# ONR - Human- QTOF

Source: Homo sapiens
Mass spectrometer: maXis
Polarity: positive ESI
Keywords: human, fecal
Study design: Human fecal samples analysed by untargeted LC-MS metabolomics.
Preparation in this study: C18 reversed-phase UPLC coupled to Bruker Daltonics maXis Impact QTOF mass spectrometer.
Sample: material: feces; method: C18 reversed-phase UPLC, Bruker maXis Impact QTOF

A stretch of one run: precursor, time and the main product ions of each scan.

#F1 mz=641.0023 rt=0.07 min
602.0278   100
603.0250   32
637.9634   31

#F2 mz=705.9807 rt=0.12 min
582.0196   7
602.0192   23
603.0256   12
622.0243   7
644.0099   100
645.0114   11
685.9744   8
705.9814   52

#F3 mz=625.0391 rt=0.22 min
477.9899   4
540.0054   11
558.0164   4
622.0287   100
623.0309   17

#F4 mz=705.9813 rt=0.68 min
582.0174   6
602.0180   11
622.0350   6
644.0099   100
645.0135   7
685.9783   5
705.9772   33

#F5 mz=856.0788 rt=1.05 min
235.0573   100
236.0598   16
644.0109   29
645.0145   5

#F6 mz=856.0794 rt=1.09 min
235.0577   100
236.0613   13
237.0656   4
644.0100   36
645.0146   6

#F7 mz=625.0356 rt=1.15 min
477.9892   4
540.0059   11
558.0172   4
622.0287   100
623.0316   18

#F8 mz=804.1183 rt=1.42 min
165.0851   4
181.0832   37
182.0854   5
183.0993   100
184.1033   11
644.0067   16

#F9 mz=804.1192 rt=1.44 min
181.0833   45
182.0881   4
183.0991   100
184.1033   11
622.0225   3
644.0118   14

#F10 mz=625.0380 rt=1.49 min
477.9891   4
540.0060   11
558.0177   3
622.0288   100
623.0316   18

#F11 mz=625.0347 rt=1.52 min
477.9895   4
540.0063   11
558.0150   4
622.0289   100
623.0318   17

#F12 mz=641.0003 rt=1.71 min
434.8702   16
582.0160   21
602.0220   100
637.9728   19
